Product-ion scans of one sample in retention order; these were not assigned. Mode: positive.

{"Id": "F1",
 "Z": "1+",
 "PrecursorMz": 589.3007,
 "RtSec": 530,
 "msms": [[80.9479, 11], [90.9767, 20], [130.1595, 7], [184.8880, 8], [216.9242, 6], [301.1537, 100], [357.9863, 6], [459.3275, 21], [460.3264, 6], [490.2945, 7]]}

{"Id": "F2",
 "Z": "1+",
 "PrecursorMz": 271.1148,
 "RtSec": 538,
 "msms": [[85.0500, 3], [90.9769, 4], [124.0876, 4], [135.0028, 24], [149.9270, 3], [162.9977, 4], [184.8890, 47], [185.8889, 6], [230.1403, 6], [271.1148, 100]]}

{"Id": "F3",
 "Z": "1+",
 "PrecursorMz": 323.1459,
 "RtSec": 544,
 "msms": [[78.9976, 4], [80.9478, 4], [87.0441, 6], [153.9681, 4], [178.1759, 4], [184.8898, 5], [186.8876, 7], [251.1252, 14], [323.1463, 100]]}

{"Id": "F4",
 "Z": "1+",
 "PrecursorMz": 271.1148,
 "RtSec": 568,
 "msms": [[90.9764, 4], [92.0178, 4], [96.1236, 4], [126.0477, 4], [135.0028, 47], [162.9977, 21], [164.8475, 4], [184.8882, 28], [225.2622, 4], [271.1147, 100]]}

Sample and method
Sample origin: Mus musculus
Mass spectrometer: Q Exactive
Preparation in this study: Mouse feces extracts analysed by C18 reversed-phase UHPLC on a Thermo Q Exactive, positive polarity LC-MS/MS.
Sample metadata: medium: high-fat diet; material: feces; genotype: Fpr1 knockout
Project: SEED - Fpr1
MassIVE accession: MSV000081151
